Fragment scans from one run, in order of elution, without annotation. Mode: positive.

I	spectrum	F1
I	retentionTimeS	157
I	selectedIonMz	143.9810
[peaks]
"77.037","1"
"91.053","2"
"101.038","3"
"118.062","2"
"118.071","2"
"119.034","1"
"119.078","1"
"128.049","100"
"129.054","8"

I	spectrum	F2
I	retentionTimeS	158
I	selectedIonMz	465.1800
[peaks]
"124.039","15"
"135.044","7"
"184.060","6"
"193.048","10"
"225.075","13"
"246.112","5"
"248.090","8"
"322.129","8"
"334.091","7"
"348.108","64"
"349.111","13"
"365.134","100"
"366.138","15"
"404.169","26"
"405.171","9"
"422.182","34"
"423.184","10"
"447.182","7"

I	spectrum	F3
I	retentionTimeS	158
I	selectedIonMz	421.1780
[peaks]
"80.051","4"
"167.034","3"
"184.061","3"
"193.051","3"
"225.075","5"
"249.107","3"
"304.118","100"
"305.062","3"
"305.119","18"
"321.143","99"
"322.146","21"
"360.140","4"
"360.177","2"
"378.191","74"
"379.193","12"
"403.178","3"
"404.109","3"
"404.135","5"

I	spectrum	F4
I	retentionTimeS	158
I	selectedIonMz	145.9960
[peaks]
"94.044","3"
"117.057","2"
"118.063","7"
"119.028","6"
"119.042","5"
"119.063","4"
"120.028","2"
"121.049","4"
"128.049","100"
"129.053","9"
"131.071","3"
"133.050","3"

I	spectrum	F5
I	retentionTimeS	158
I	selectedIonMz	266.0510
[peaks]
"152.056","1"
"183.012","2"
"188.069","1"
"190.092","1"
"191.081","2"
"205.005","2"
"208.107","3"
"216.067","1"
"217.069","1"
"221.040","1"
"225.040","2"
"239.068","2"
"248.092","100"
"249.095","16"
"250.107","32"
"251.103","2"
"252.088","1"
"252.120","5"

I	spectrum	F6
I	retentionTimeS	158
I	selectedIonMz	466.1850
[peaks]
"109.067","9"
"124.040","19"
"135.044","8"
"184.059","9"
"193.053","16"
"225.074","15"
"274.109","12"
"322.130","10"
"334.090","7"
"348.108","80"
"349.108","29"
"365.134","100"
"366.138","36"
"404.173","28"
"405.172","14"
"422.183","60"
"423.189","18"
"447.174","12"

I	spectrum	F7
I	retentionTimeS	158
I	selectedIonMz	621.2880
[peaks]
"242.103","3"
"268.082","2"
"395.188","2"
"421.162","6"
"422.148","11"
"439.172","10"
"440.173","5"
"454.172","5"
"457.181","13"
"458.183","3"
"471.199","8"
"472.206","4"
"489.209","100"
"490.212","26"
"491.209","3"
"491.237","2"
"571.215","3"
"589.226","3"

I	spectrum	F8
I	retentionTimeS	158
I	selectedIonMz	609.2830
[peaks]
"136.061","12"
"274.104","15"
"288.113","15"
"346.110","18"
"445.180","100"
"446.184","21"
"459.197","72"
"460.190","12"
"461.179","20"
"477.208","77"
"478.155","18"
"478.202","9"
"479.183","16"
"485.360","9"
"489.167","23"
"577.224","97"
"578.226","26"
"591.240","26"

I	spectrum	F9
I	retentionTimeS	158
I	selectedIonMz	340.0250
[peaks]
"81.035","7"
"138.055","35"
"139.056","6"
"228.088","6"
"247.051","49"
"248.060","13"
"260.058","13"
"275.047","44"
"276.051","11"
"293.041","6"
"294.011","23"
"309.031","19"
"322.043","100"
"323.046","16"
"323.165","5"
"324.032","8"
"324.047","5"
"325.037","5"

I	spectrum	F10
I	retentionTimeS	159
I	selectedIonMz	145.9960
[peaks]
"91.056","8"
"93.032","3"
"101.041","3"
"117.059","5"
"117.069","12"
"118.066","4"
"119.083","8"
"120.078","4"
"121.029","4"
"121.052","4"
"121.089","4"
"122.051","6"
"128.050","100"
"128.111","5"
"128.173","4"
"129.055","5"
"131.066","9"
"144.056","3"

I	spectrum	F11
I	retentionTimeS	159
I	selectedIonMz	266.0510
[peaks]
"149.030","4"
"155.031","5"
"177.012","6"
"205.007","29"
"205.020","4"
"205.042","4"
"206.009","16"
"206.021","5"
"207.008","4"
"210.029","4"
"224.998","7"
"225.038","7"
"226.030","10"
"248.090","100"
"248.197","5"
"249.092","10"
"250.106","44"
"252.124","19"

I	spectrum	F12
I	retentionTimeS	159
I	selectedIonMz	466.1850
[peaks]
"138.055","27"
"153.052","5"
"193.048","5"
"211.058","7"
"230.121","5"
"334.090","8"
"334.112","5"
"348.109","100"
"349.110","19"
"351.122","9"
"365.135","85"
"366.138","26"
"367.138","5"
"404.167","11"
"422.183","76"
"423.183","37"
"447.174","5"
"448.164","5"

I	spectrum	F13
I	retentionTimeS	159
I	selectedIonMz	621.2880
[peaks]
"242.104","3"
"268.081","3"
"326.087","2"
"377.170","2"
"395.178","2"
"421.160","4"
"422.147","8"
"423.151","4"
"439.172","8"
"440.178","2"
"454.171","6"
"457.183","15"
"458.183","2"
"471.198","9"
"489.210","100"
"490.211","29"
"491.225","4"
"602.182","2"

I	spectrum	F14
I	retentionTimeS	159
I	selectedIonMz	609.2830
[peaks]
"136.062","10"
"288.108","18"
"420.154","10"
"445.186","64"
"446.183","10"
"459.198","43"
"461.182","13"
"463.194","11"
"477.207","45"
"478.213","9"
"485.359","10"
"489.159","11"
"489.182","14"
"577.223","100"
"578.230","21"
"591.119","9"
"591.243","33"
"592.239","18"

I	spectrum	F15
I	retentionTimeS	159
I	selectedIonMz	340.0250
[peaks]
"138.056","100"
"228.087","13"
"242.097","12"
"247.048","17"
"249.070","10"
"252.087","7"
"258.976","7"
"260.065","8"
"275.045","34"
"276.048","9"
"280.032","8"
"296.070","10"
"299.089","8"
"304.082","8"
"309.034","17"
"322.043","55"
"323.094","8"
"323.162","14"

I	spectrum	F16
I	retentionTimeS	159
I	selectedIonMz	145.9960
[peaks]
"77.041","4"
"89.035","2"
"92.052","2"
"95.022","2"
"101.036","2"
"116.053","3"
"118.062","2"
"119.035","16"
"120.047","3"
"127.054","2"
"128.049","100"
"128.119","12"
"129.051","5"
"130.011","3"
"131.067","2"
"132.043","3"

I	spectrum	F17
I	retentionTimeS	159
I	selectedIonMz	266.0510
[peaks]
"130.065","2"
"136.064","2"
"205.008","3"
"206.014","2"
"206.081","2"
"224.048","3"
"226.032","3"
"227.038","2"
"232.102","2"
"248.051","2"
"248.091","100"
"249.095","14"
"249.998","2"
"250.037","2"
"250.107","39"
"251.112","7"
"252.050","2"
"252.118","5"

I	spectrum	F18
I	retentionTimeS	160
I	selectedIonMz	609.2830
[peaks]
"136.061","24"
"346.114","16"
"363.147","28"
"420.156","19"
"445.185","66"
"459.200","100"
"460.198","20"
"461.179","19"
"477.206","57"
"478.158","16"
"479.175","16"
"489.174","20"
"495.189","19"
"577.224","87"
"578.232","30"
"591.243","96"
"592.246","26"
"609.275","19"

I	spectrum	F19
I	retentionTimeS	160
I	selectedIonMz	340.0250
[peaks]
"138.056","100"
"153.058","41"
"154.097","33"
"232.069","45"
"238.097","25"
"247.049","42"
"260.042","27"
"275.044","24"
"277.056","21"
"279.130","90"
"298.046","38"
"304.081","32"
"309.034","22"
"322.042","53"
"322.084","52"
"323.073","26"
"324.128","31"
"324.175","22"

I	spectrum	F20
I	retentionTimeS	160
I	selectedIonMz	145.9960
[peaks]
"57.033","8"
"91.050","3"
"91.057","5"
"94.042","2"
"115.051","4"
"117.055","4"
"118.064","4"
"119.088","2"
"120.039","2"
"120.051","5"
"121.054","5"
"121.064","4"
"128.050","100"
"128.094","2"
"129.046","4"
"129.057","12"
"130.044","2"
"131.057","2"

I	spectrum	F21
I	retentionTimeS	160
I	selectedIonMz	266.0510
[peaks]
"136.061","2"
"140.071","3"
"180.092","1"
"192.068","2"
"206.015","1"
"206.066","1"
"218.097","1"
"223.084","1"
"224.052","2"
"226.027","2"
"227.035","2"
"248.092","100"
"249.093","13"
"250.107","86"
"251.039","1"
"251.107","10"
"252.089","2"
"252.115","2"

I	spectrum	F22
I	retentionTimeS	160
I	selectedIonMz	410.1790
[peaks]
"192.065","10"
"206.081","7"
"250.107","23"
"264.123","14"
"266.103","4"
"278.102","33"
"279.106","8"
"280.117","6"
"292.117","18"
"293.119","5"
"319.130","7"
"333.144","9"
"351.155","8"
"377.171","100"
"378.174","27"
"379.177","5"
"391.187","43"
"392.189","12"

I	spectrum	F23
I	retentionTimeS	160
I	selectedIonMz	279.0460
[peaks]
"146.061","1"
"166.054","2"
"172.039","2"
"189.078","7"
"190.083","2"
"196.953","1"
"201.047","10"
"216.065","9"
"217.068","2"
"234.073","1"
"236.995","2"
"248.091","27"
"249.093","3"
"250.108","3"
"260.100","4"
"262.071","100"
"263.075","13"
"264.085","3"

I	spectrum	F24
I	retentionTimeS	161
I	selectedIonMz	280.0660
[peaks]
"146.060","3"
"172.040","2"
"189.078","8"
"190.083","1"
"201.045","5"
"216.066","7"
"218.044","1"
"248.091","12"
"262.071","100"
"263.074","15"
"264.071","2"
"264.088","2"
"266.100","1"

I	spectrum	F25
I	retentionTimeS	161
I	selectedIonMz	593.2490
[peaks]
"136.062","49"
"137.066","3"
"152.061","4"
"248.094","9"
"418.001","4"
"442.182","6"
"443.167","15"
"445.180","21"
"446.180","7"
"459.205","11"
"460.208","4"
"461.177","100"
"462.180","29"
"463.182","8"
"477.209","5"
"561.226","7"
"561.247","7"
"577.218","5"

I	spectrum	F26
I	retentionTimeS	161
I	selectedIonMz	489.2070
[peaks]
"300.084","2"
"335.035","3"
"358.116","3"
"360.126","2"
"372.129","61"
"373.133","11"
"389.155","44"
"390.156","6"
"423.138","2"
"439.174","7"
"446.201","36"
"447.205","15"
"448.189","3"
"457.143","3"
"471.188","6"
"472.202","2"
"475.195","3"
"489.210","100"

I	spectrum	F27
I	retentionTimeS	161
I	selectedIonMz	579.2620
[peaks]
"136.061","14"
"328.100","21"
"329.106","29"
"330.114","25"
"346.136","21"
"427.167","15"
"428.175","100"
"429.181","27"
"445.185","18"
"446.184","69"
"447.197","47"
"448.199","13"
"461.144","12"
"461.185","22"
"463.194","36"
"478.163","11"
"560.219","44"
"561.219","32"

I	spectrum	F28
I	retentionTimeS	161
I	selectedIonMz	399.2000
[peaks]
"209.074","44"
"226.026","59"
"229.071","75"
"300.104","99"
"310.126","43"
"311.091","90"
"316.083","44"
"319.077","48"
"337.201","52"
"344.348","50"
"359.053","53"
"381.126","63"
"381.210","79"
"382.134","100"
"382.159","59"
"383.071","55"
"383.170","60"
"399.197","65"

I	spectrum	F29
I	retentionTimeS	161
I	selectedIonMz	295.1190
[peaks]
"86.096","31"
"123.047","22"
"136.075","58"
"147.044","15"
"164.092","18"
"165.022","17"
"165.053","27"
"182.079","17"
"236.093","15"
"252.087","21"
"264.083","18"
"278.066","34"
"279.113","24"
"279.129","44"
"279.998","32"
"280.084","20"
"280.117","100"
"282.131","27"

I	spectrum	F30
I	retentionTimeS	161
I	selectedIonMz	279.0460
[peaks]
"146.060","2"
"172.039","2"
"189.077","6"
"190.082","1"
"201.047","5"
"216.065","6"
"248.089","1"
"260.100","2"
"262.071","100"
"263.074","13"
"264.082","2"

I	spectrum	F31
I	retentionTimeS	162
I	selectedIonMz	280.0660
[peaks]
"146.060","2"
"158.058","1"
"172.038","2"
"189.080","6"
"201.046","6"
"202.047","1"
"216.055","1"
"216.066","6"
"248.090","2"
"250.108","3"
"262.071","100"
"263.073","14"
"264.081","3"
"264.123","2"

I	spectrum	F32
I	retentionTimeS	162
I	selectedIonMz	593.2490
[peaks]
"136.062","12"
"152.057","37"
"262.129","100"
"263.134","17"
"346.115","8"
"409.163","6"
"427.171","53"
"428.162","20"
"442.188","7"
"445.183","96"
"446.184","23"
"459.195","7"
"460.188","6"
"460.214","6"
"461.180","15"
"463.192","28"
"477.207","9"
"593.242","11"

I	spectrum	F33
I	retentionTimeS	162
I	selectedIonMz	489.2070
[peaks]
"135.040","7"
"152.055","13"
"166.055","12"
"223.976","7"
"267.099","7"
"339.058","7"
"356.064","8"
"360.103","13"
"372.131","36"
"373.134","8"
"389.147","13"
"389.163","16"
"433.055","6"
"439.165","12"
"446.197","25"
"447.055","8"
"475.175","8"
"489.209","100"

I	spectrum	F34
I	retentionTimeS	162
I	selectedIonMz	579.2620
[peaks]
"166.086","55"
"188.076","58"
"275.098","70"
"291.108","55"
"329.104","88"
"362.156","70"
"375.020","66"
"375.044","59"
"391.017","96"
"391.038","100"
"428.170","80"
"433.031","82"
"443.175","70"
"446.188","88"
"448.189","59"
"463.198","91"
"520.056","82"
"561.220","56"

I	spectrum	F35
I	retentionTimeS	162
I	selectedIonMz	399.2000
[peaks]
"164.071","35"
"171.074","27"
"204.078","52"
"222.091","38"
"255.001","27"
"266.119","27"
"270.052","29"
"277.077","46"
"311.137","58"
"313.151","100"
"326.125","51"
"361.020","39"
"363.069","29"
"363.149","56"
"381.115","29"
"382.073","42"
"382.148","42"
"384.172","35"

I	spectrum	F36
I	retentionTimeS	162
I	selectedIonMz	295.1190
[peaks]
"126.947","17"
"136.076","15"
"164.095","50"
"164.995","21"
"168.141","20"
"204.066","19"
"236.022","15"
"252.076","25"
"253.026","24"
"254.021","24"
"261.161","15"
"263.102","31"
"264.086","100"
"276.093","19"
"278.066","16"
"279.092","16"
"279.124","34"
"280.108","38"

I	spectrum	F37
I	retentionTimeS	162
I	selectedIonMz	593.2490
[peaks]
"136.063","3"
"152.057","26"
"262.130","100"
"263.133","12"
"288.110","5"
"329.111","5"
"346.112","4"
"383.182","3"
"427.172","48"
"428.164","28"
"442.195","4"
"445.183","78"
"446.189","20"
"460.202","11"
"461.210","4"
"463.196","21"
"464.195","4"
"593.250","4"

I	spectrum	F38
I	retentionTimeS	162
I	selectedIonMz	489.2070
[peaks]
"135.044","37"
"140.068","16"
"161.069","21"
"201.099","14"
"336.040","16"
"338.055","19"
"372.129","20"
"389.141","16"
"390.168","15"
"394.890","13"
"409.082","12"
"422.140","15"
"428.097","13"
"444.122","19"
"470.152","15"
"471.143","15"
"475.196","13"
"489.208","100"

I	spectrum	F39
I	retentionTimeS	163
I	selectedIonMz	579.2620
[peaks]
"120.082","100"
"140.070","36"
"166.086","58"
"237.124","33"
"273.033","33"
"333.027","34"
"408.148","47"
"428.170","40"
"438.053","32"
"446.222","36"
"448.198","40"
"461.173","91"
"479.200","88"
"500.120","35"
"542.086","42"
"562.088","31"
"563.233","39"
"565.194","43"

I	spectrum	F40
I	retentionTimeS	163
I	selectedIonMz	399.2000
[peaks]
"86.094","25"
"111.076","29"
"126.094","24"
"167.028","45"
"182.076","34"
"217.033","25"
"234.973","31"
"282.016","24"
"288.979","22"
"295.071","26"
"316.976","63"
"317.025","22"
"331.982","28"
"361.014","100"
"367.147","33"
"383.085","26"
"384.150","26"
"399.198","48"

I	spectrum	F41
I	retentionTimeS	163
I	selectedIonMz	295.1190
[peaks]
"119.036","9"
"136.062","100"
"154.968","7"
"164.092","10"
"169.003","7"
"182.021","9"
"193.048","10"
"204.064","8"
"232.094","35"
"233.111","8"
"234.074","13"
"253.083","9"
"254.061","7"
"256.026","9"
"264.085","26"
"276.122","9"
"278.099","12"
"280.120","54"

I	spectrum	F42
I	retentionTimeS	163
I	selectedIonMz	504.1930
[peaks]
"86.098","11"
"180.088","14"
"184.075","13"
"198.089","100"
"333.152","10"
"340.060","10"
"361.979","9"
"372.107","9"
"390.129","8"
"401.146","7"
"407.160","35"
"418.047","7"
"432.002","10"
"445.073","10"
"446.053","15"
"463.052","8"
"464.047","10"
"504.199","9"

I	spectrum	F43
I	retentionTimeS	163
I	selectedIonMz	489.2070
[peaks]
"205.065","18"
"224.005","52"
"224.088","18"
"229.060","18"
"292.122","18"
"321.020","16"
"338.044","20"
"368.121","26"
"372.129","30"
"376.105","18"
"404.078","16"
"447.083","18"
"457.103","28"
"470.156","32"
"473.074","21"
"473.110","16"
"475.185","19"
"489.206","100"

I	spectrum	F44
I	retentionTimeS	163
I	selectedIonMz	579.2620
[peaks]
"221.966","53"
"368.343","37"
"430.038","35"
"447.199","100"
"448.202","68"
"452.107","50"
"461.179","47"
"462.166","42"
"463.200","47"
"484.073","43"
"484.090","36"
"494.009","35"
"500.110","59"
"514.100","42"
"519.114","37"
"522.004","99"
"536.078","57"
"561.218","47"

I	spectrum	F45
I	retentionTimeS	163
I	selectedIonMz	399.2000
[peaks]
"197.097","36"
"221.009","30"
"228.091","21"
"259.010","21"
"276.991","39"
"277.027","26"
"278.099","30"
"305.021","51"
"312.057","26"
"316.971","65"
"317.017","24"
"317.974","24"
"328.145","24"
"333.020","47"
"354.095","34"
"361.014","100"
"381.077","22"
"382.134","21"

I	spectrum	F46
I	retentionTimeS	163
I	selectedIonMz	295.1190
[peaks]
"84.081","6"
"103.054","4"
"136.062","100"
"137.066","4"
"158.031","5"
"186.095","7"
"212.005","4"
"231.110","5"
"232.095","25"
"233.098","4"
"236.094","5"
"253.083","5"
"262.066","4"
"264.089","6"
"271.070","4"
"278.100","6"
"280.075","4"
"280.118","24"

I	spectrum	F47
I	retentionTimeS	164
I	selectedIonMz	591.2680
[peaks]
"160.061","9"
"204.086","5"
"262.133","3"
"328.105","34"
"329.102","5"
"345.130","27"
"346.133","5"
"398.181","5"
"416.192","15"
"417.194","6"
"441.187","55"
"442.189","16"
"459.199","100"
"460.202","25"
"461.208","4"
"477.168","7"
"548.230","7"
"573.227","9"

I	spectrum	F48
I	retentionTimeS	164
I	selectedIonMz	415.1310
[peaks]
"107.048","11"
"119.049","96"
"120.051","14"
"124.040","11"
"175.040","50"
"192.065","100"
"193.067","17"
"249.113","14"
"256.095","17"
"274.107","14"
"298.074","31"
"305.023","11"
"315.097","82"
"321.015","18"
"349.017","11"
"374.043","13"
"398.085","17"
"399.165","11"

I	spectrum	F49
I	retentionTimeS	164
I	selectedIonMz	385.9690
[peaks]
"86.059","43"
"127.039","38"
"168.136","32"
"170.052","43"
"171.009","42"
"239.072","41"
"257.055","33"
"264.108","33"
"268.107","41"
"282.048","57"
"283.084","73"
"284.081","39"
"313.086","41"
"357.148","42"
"369.080","41"
"369.117","100"
"369.157","44"
"370.140","52"

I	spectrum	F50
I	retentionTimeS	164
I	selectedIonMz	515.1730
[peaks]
"135.043","17"
"136.060","23"
"222.096","24"
"222.108","14"
"316.972","26"
"340.116","14"
"386.049","21"
"398.088","100"
"399.094","25"
"400.088","25"
"414.038","75"
"415.112","74"
"416.114","20"
"472.142","19"
"472.165","29"
"473.159","11"
"500.121","21"
"515.177","54"

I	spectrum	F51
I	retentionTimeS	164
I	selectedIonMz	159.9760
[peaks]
"89.041","3"
"93.031","4"
"103.053","3"
"105.076","6"
"107.051","3"
"116.052","3"
"117.073","3"
"119.035","100"
"119.099","3"
"120.040","6"
"130.062","5"
"134.061","11"
"135.065","7"
"142.065","11"
"143.037","26"
"144.044","27"
"144.058","4"
"145.041","13"

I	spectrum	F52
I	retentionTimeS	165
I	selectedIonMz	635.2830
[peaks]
"124.042","10"
"162.055","7"
"268.084","10"
"434.181","24"
"445.182","37"
"452.190","69"
"453.195","19"
"463.194","25"
"489.208","12"
"503.233","7"
"518.168","26"
"535.191","69"
"536.176","10"
"536.198","15"
"617.232","100"
"618.240","35"
"619.232","63"
"620.242","12"

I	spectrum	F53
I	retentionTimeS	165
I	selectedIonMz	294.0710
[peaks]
"86.096","4"
"119.048","7"
"136.061","50"
"136.076","27"
"137.077","4"
"165.055","14"
"182.079","8"
"189.077","10"
"202.108","7"
"210.074","5"
"216.060","4"
"231.114","7"
"247.102","11"
"262.070","100"
"263.074","11"
"276.095","4"
"278.101","5"
"280.078","6"

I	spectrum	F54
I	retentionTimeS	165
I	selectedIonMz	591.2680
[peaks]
"136.063","12"
"152.056","46"
"274.105","16"
"278.122","11"
"328.101","34"
"345.124","12"
"416.191","13"
"425.150","16"
"441.186","42"
"442.187","8"
"443.166","96"
"444.167","11"
"457.180","16"
"459.198","100"
"460.198","28"
"475.191","26"
"491.201","10"
"573.233","16"

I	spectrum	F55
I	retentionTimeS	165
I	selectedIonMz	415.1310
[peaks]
"180.088","83"
"238.864","69"
"248.996","64"
"249.032","45"
"270.088","52"
"271.098","100"
"277.025","66"
"286.098","58"
"293.111","56"
"321.018","85"
"328.997","49"
"329.016","52"
"332.963","63"
"357.135","53"
"368.148","91"
"375.029","54"
"377.010","68"
"398.141","48"

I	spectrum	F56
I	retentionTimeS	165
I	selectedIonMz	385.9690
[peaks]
"154.124","29"
"159.003","45"
"240.081","41"
"254.060","36"
"258.065","56"
"265.030","37"
"285.038","100"
"287.162","34"
"293.018","39"
"300.055","29"
"321.014","53"
"326.064","38"
"347.032","29"
"349.072","92"
"355.159","96"
"357.133","38"
"367.163","30"
"368.078","44"

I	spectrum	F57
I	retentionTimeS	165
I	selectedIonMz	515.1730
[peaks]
"126.085","22"
"140.069","20"
"226.981","19"
"256.074","25"
"288.145","28"
"340.120","36"
"347.033","26"
"353.167","30"
"362.140","23"
"372.130","52"
"398.079","42"
"400.159","19"
"402.105","27"
"414.039","48"
"415.112","27"
"424.064","22"
"459.043","35"
"515.175","100"

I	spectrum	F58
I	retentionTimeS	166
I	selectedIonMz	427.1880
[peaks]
"118.085","21"
"252.074","15"
"260.982","12"
"272.146","12"
"272.984","9"
"280.117","12"
"288.981","11"
"310.084","8"
"316.975","42"
"317.974","9"
"329.167","13"
"344.968","100"
"345.973","28"
"362.973","12"
"362.988","9"
"384.108","14"
"385.996","43"
"386.999","9"

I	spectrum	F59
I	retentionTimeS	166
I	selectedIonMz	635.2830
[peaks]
"209.073","7"
"434.177","17"
"445.181","12"
"450.224","4"
"452.190","32"
"453.190","6"
"463.202","6"
"478.167","7"
"503.224","5"
"518.164","29"
"519.168","9"
"535.190","100"
"536.195","18"
"574.223","7"
"575.134","7"
"617.233","72"
"618.235","24"
"619.234","23"

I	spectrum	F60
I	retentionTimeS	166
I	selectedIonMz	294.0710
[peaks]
"120.082","100"
"136.059","85"
"144.058","54"
"166.055","62"
"177.048","47"
"201.057","100"
"202.095","79"
"215.047","85"
"217.081","43"
"233.017","71"
"233.095","44"
"247.072","52"
"247.087","58"
"262.067","67"
"262.082","49"
"262.109","50"
"263.069","59"
"269.050","55"

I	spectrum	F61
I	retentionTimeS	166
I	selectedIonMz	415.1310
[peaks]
"124.040","100"
"140.071","40"
"144.044","31"
"160.063","43"
"166.053","30"
"175.022","28"
"180.092","37"
"192.071","37"
"197.066","31"
"276.116","36"
"293.026","32"
"319.040","41"
"332.967","30"
"333.961","29"
"396.152","36"
"396.181","54"
"397.142","40"
"415.128","29"

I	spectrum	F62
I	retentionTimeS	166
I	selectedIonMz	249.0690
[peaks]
"111.052","24"
"140.072","32"
"166.048","52"
"167.052","30"
"188.058","22"
"192.067","39"
"202.083","41"
"204.066","23"
"206.100","84"
"207.030","25"
"207.073","27"
"208.027","32"
"208.059","24"
"209.011","52"
"230.084","100"
"232.094","33"
"233.043","46"
"234.079","51"

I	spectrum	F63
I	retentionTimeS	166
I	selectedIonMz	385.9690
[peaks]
"119.050","48"
"166.051","50"
"191.069","61"
"204.052","50"
"240.082","55"
"242.994","75"
"270.075","80"
"285.039","61"
"287.102","56"
"301.967","52"
"307.931","98"
"319.042","89"
"328.050","63"
"343.131","90"
"347.032","52"
"349.080","66"
"369.197","55"
"370.078","100"

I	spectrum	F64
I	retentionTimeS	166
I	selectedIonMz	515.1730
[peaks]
"136.062","24"
"140.072","62"
"145.014","45"
"168.140","43"
"180.084","24"
"181.091","21"
"191.020","100"
"211.069","24"
"232.036","22"
"282.073","30"
"354.124","22"
"358.121","22"
"386.106","24"
"400.152","22"
"441.072","37"
"485.221","22"
"489.074","24"
"499.154","39"

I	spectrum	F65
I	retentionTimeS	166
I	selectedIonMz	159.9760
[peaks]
"108.054","5"
"117.035","12"
"118.039","3"
"119.032","30"
"120.042","3"
"121.022","4"
"121.051","13"
"131.051","8"
"132.080","7"
"133.038","5"
"133.048","10"
"134.059","29"
"135.040","6"
"135.066","100"
"136.068","17"
"143.088","4"
"144.045","49"
"146.065","5"

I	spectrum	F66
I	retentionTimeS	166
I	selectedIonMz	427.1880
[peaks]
"118.087","13"
"136.063","7"
"232.950","6"
"260.980","6"
"272.984","14"
"288.977","12"
"298.962","16"
"310.093","20"
"312.143","8"
"316.973","42"
"327.116","8"
"329.166","22"
"344.967","100"
"345.972","16"
"358.002","9"
"362.982","12"
"385.995","36"
"386.998","12"

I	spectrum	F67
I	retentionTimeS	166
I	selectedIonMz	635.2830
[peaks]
"184.062","7"
"235.094","8"
"388.185","8"
"414.151","7"
"445.172","7"
"452.187","28"
"453.195","7"
"478.173","7"
"503.220","13"
"518.164","43"
"519.173","6"
"535.192","100"
"536.196","24"
"617.232","84"
"618.233","24"
"619.219","8"
"619.248","14"
"621.059","6"

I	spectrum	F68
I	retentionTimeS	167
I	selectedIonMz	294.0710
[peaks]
"141.057","29"
"179.978","26"
"180.086","24"
"201.050","34"
"205.050","42"
"221.044","32"
"236.995","25"
"247.012","19"
"247.028","100"
"249.011","21"
"249.043","98"
"253.029","24"
"262.106","20"
"265.085","24"
"266.073","21"
"276.083","40"
"278.093","37"
"280.075","19"

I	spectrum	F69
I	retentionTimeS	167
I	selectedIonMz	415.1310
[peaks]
"160.061","8"
"235.013","13"
"262.106","10"
"281.073","13"
"288.125","8"
"291.012","12"
"291.044","27"
"302.101","13"
"315.095","8"
"319.038","52"
"321.018","13"
"332.970","18"
"347.031","24"
"375.029","100"
"376.031","13"
"396.140","20"
"398.092","11"
"398.174","13"

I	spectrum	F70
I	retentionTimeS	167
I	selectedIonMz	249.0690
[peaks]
"140.069","34"
"166.048","84"
"168.095","23"
"192.056","41"
"192.067","100"
"205.064","24"
"206.048","22"
"206.106","28"
"207.028","40"
"208.039","42"
"210.037","22"
"211.013","29"
"221.046","23"
"224.052","27"
"230.081","80"
"232.098","64"
"235.012","28"
"249.068","51"

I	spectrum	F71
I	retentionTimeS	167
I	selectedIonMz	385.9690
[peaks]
"159.037","25"
"262.994","47"
"281.067","32"
"286.132","36"
"287.103","25"
"305.025","27"
"306.984","60"
"319.038","47"
"338.053","34"
"346.036","25"
"347.031","100"
"348.018","25"
"349.011","29"
"359.066","27"
"368.077","35"
"368.098","73"
"368.150","30"
"369.055","37"

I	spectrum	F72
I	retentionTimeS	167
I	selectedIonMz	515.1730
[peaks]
"73.087","36"
"107.051","42"
"140.069","88"
"145.015","68"
"166.048","41"
"184.056","56"
"191.025","82"
"226.154","69"
"368.096","100"
"382.082","70"
"382.110","55"
"386.105","44"
"387.123","38"
"445.056","79"
"478.051","39"
"499.073","46"
"501.087","59"
"515.180","72"

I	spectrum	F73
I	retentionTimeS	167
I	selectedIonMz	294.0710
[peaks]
"180.089","48"
"181.044","99"
"235.009","70"
"237.045","73"
"246.052","68"
"247.025","82"
"247.040","41"
"247.069","100"
"248.029","58"
"249.040","81"
"253.977","49"
"255.019","68"
"261.039","43"
"264.085","73"
"267.050","50"
"276.041","46"
"276.087","90"
"276.132","41"

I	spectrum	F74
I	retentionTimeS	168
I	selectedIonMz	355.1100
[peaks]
"87.044","1"
"136.062","8"
"162.077","21"
"163.061","1"
"163.079","3"
"180.088","54"
"181.090","7"
"204.088","4"
"222.098","100"
"222.223","2"
"223.100","18"
"224.102","1"

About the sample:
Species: Lecanicillium psalliotae
Acquired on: Xevo TQ MS
Medium: brown rice
Strain: H35
Dataset: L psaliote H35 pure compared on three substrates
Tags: Hyperparasite fungi
